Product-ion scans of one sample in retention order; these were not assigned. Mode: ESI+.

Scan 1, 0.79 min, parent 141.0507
119.0192 100
101.0255 80
119.0360 53
137.0295 42
100.0248 19
118.0352 12
113.9639 7
83.0149 6
131.9743 6
132.0506 6
114.0403 6
72.9378 4
105.0036 4
124.0412 3
90.9482 3
124.0245 2
137.0024 2

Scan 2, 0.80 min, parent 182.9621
134.9989 100
162.9937 97
153.0094 62
116.9885 10
172.9780 10
144.9831 9
105.0036 5
165.0077 3
86.9933 2
98.9779 2

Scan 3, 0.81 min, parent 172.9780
162.9938 100
134.9989 37
153.0094 27
172.9781 10
105.0037 9
144.9836 7
145.0345 6
131.0194 4
123.0138 4
155.0187 3
163.0455 3
116.9885 3
86.9933 2

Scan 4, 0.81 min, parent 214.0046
190.9887 100
162.9938 23
172.9780 10
214.0047 8
134.9989 5
153.0094 4
208.9547 3

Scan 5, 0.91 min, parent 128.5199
82.0140 100
86.9928 80
110.0085 58
83.0148 22
87.9935 17
111.0096 14
105.0032 4

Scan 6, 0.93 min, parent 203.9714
193.9874 100
165.9922 45
137.9973 40
156.0078 25
203.9718 18
136.9964 12
175.9765 9
192.9863 9
164.9913 8
155.0070 7
119.9868 5
135.9998 4
191.9899 4
147.9814 4
163.9946 3
154.0100 2

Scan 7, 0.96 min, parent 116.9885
105.0037 100
100.0248 44
107.0013 19
86.9933 19
106.0044 15
102.0224 7
101.0255 7
110.0091 5
82.0144 5
103.0146 5
116.9883 4
88.9908 4
87.9938 3

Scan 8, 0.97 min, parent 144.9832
134.9990 100
117.0400 16
144.9830 13
135.0503 11
105.0035 10
121.0168 9
135.0324 8
116.9885 8
100.0249 6
99.0443 4
122.0202 4
123.0142 3
102.0225 3
128.0196 3
86.9929 3
118.0353 3
139.0270 3
71.0498 2
120.0330 2

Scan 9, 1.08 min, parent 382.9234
268.9605 100
372.9439 44
258.9637 40
250.9497 16
248.9791 12
230.9685 11
240.9528 9
276.9742 7
291.9759 4
354.9335 4
316.9526 3

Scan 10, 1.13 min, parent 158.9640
90.9772 100
136.0011 9
117.9907 7
113.0712 4
72.0815 3

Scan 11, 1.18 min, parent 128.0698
100.0247 100
86.9932 74
105.0036 59
82.0144 57
128.0692 32
118.0351 21
110.0089 20
86.0547 10
85.0514 9
86.0484 7
123.0140 6

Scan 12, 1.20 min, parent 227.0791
189.0095 100
162.9938 88
219.0200 31
211.0936 21
134.9989 17
193.0833 11
144.9831 9
153.0095 8
217.0043 8
190.9886 7
165.0883 7
139.0727 7
155.1178 7
127.0728 6
170.9989 6
185.1284 6
177.0094 5
197.0782 5
169.0833 5
175.0452 5
201.0093 4
112.0508 4
211.0036 4
210.9523 4
113.0541 3
70.0658 3
167.0675 3
170.0036 3

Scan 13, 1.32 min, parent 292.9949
154.9778 100
172.9884 79
214.9811 79
232.9917 63
136.9670 9
139.9542 5
157.9649 2

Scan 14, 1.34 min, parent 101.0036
101.0037 100
82.0117 90
91.0168 15
90.0242 6
78.0151 4
77.0090 2
87.0209 2

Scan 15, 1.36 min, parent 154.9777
154.9778 100
139.9543 30
127.0728 14
76.9286 5
137.0117 4
85.0514 3
121.9439 2
136.9668 2
76.9647 1
109.0763 1
110.0842 1
77.0090 1
137.0710 1
79.0217 1
74.9317 1
94.9749 1

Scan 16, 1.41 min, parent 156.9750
79.0219 100
156.9750 64
141.9516 20
116.0056 19
127.0729 17
107.0003 4
111.0921 4
86.0040 3
139.0730 3
125.0111 2
123.9412 2

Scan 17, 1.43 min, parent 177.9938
172.9885 100
154.9779 75
157.9650 21
139.9544 14
116.0056 2
177.9946 2

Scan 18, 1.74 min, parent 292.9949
172.9884 100
154.9778 83
214.9811 77
232.9917 63
157.9650 5
139.9543 4
136.9667 4
256.0074 3

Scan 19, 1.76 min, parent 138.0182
108.0168 100
99.0116 6
120.0810 5
101.0056 5
100.0012 4
96.0448 4
121.0649 4
120.0446 3
131.0072 3
138.0183 3
117.0219 2

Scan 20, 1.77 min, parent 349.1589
211.0938 100
223.0937 81
139.0727 30
165.0883 8
191.1040 7
349.1588 6
127.0727 5
85.0289 5
193.0833 4
153.0882 3
195.0986 2
213.1083 2

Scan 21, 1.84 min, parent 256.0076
172.9885 100
154.9778 65
214.9812 49
232.9918 47
157.9650 5
139.9542 4
136.9666 3
256.0080 3

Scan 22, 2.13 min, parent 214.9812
172.9885 100
154.9778 79
157.9650 13
214.9813 11
139.9543 7
196.0053 3

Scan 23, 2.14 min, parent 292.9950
172.9885 100
154.9779 77
214.9812 74
232.9918 67
157.9651 4
256.0087 4
139.9545 4
136.9667 2
196.0045 2

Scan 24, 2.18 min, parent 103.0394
85.0290 100
103.0394 69
86.0970 19
84.9603 6

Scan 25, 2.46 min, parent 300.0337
172.9885 100
240.0305 90
154.9779 80
222.0200 72
214.9812 48
180.0272 43
204.0540 43
232.9918 36
222.0647 24
162.0169 22
162.0616 5
263.0468 4
152.0573 4
256.0071 3
144.0505 3
136.9669 3
245.0808 3
139.9541 2
215.0014 2
144.0067 2

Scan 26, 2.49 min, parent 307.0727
127.0728 100
240.0306 40
180.0272 39
222.0201 34
247.0695 24
162.0167 21
204.0539 21
172.9885 17
154.9778 17
229.0589 15
211.0928 14
222.0643 12
229.1031 11
139.0726 6
162.0611 3
85.0518 3
289.0039 2
144.0504 2
263.0464 2

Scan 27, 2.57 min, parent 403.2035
139.0727 100
127.0728 20
277.1379 11
265.1391 4

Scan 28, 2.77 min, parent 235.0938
235.0927 100
203.0676 93
174.9855 28
204.0755 23
156.9750 21
216.9779 9
127.0726 6
175.0721 6
189.1627 5
205.0822 5
119.0853 4
139.0725 4
159.9615 3
172.9884 3
133.1010 3
95.0854 3
217.1589 2
199.1478 2
147.1163 2
161.1324 2
217.1206 2
81.0701 2
143.0847 2
121.1009 2
105.0702 2

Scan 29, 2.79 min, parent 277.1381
139.0727 100
277.1382 14
127.0728 12
151.0727 6
146.0813 4
140.0703 3
138.0552 2
158.0811 2
145.0972 2

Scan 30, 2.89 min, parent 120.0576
79.0219 100
120.0576 13
92.0500 9
96.9955 3
103.0547 2
97.0081 2

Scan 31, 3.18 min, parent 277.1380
139.0726 100
277.1379 65
127.0728 46
151.0726 27

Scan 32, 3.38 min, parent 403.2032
139.0727 100
127.0728 56
151.0727 12
277.1381 8
265.1383 2

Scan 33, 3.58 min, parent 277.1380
139.0726 100
277.1379 60
127.0728 47
151.0726 27

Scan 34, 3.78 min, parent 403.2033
139.0727 100
127.0728 58
151.0727 11
277.1380 8
265.1378 3

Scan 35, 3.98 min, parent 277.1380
139.0727 100
277.1380 55
127.0728 45
151.0727 24
97.0513 2

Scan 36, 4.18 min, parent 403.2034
139.0727 100
127.0729 55
151.0727 11
277.1381 8
265.1374 3

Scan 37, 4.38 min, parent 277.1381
139.0727 100
127.0728 43
277.1380 40
151.0727 21
97.0513 2

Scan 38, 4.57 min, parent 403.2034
139.0727 100
127.0728 56
151.0726 11
277.1380 9
265.1375 2

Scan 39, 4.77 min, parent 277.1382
139.0727 100
127.0729 37
277.1382 28
151.0727 20
97.0511 2

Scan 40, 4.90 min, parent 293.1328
139.0727 100
127.0729 59
155.0676 15
167.0679 4
97.0514 4

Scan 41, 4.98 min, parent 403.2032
139.0727 100
127.0728 56
151.0727 12
277.1381 8
265.1382 2

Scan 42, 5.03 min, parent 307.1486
139.0727 100
127.0728 45
151.0725 43
277.1378 42
307.1491 40
152.0679 7
169.0951 7
169.0821 5
289.1045 4
181.0820 4
164.9211 3
175.0234 3
149.0954 3
248.1361 2

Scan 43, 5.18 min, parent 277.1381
139.0727 100
127.0728 36
277.1381 26
151.0727 20
139.0586 14
138.0549 10
144.0656 3
145.0693 3
169.0691 3

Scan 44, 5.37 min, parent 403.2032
139.0728 100
127.0729 58
151.0728 12
277.1379 8
265.1382 3

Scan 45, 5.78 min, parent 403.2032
139.0727 100
127.0728 57
151.0728 10
277.1382 7
265.1379 2

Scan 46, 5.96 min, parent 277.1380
139.0727 100
127.0729 34
151.0727 20
277.1384 16
138.0549 5

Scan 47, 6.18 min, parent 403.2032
139.0728 100
127.0729 57
151.0728 10
277.1382 8
265.1382 2

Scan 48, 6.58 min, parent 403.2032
139.0728 100
127.0729 56
151.0726 12
277.1382 8
265.1383 3
86.0971 2

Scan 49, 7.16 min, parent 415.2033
139.0728 100
127.0729 31
277.1382 30
151.0728 29
289.1380 17
415.2039 6

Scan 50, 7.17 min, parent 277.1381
139.0727 100
127.0729 34
151.0727 18
277.1380 4
97.0514 2

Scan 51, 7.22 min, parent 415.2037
139.0727 100
127.0728 33
278.1401 32
151.0727 26
140.0779 24
277.1381 18
290.1403 11
152.0775 10
128.0763 6
140.0679 6
289.1380 5
128.0694 3

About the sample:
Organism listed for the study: Streptomyces
Mass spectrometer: Q Exactive
Extract: methanol
Title: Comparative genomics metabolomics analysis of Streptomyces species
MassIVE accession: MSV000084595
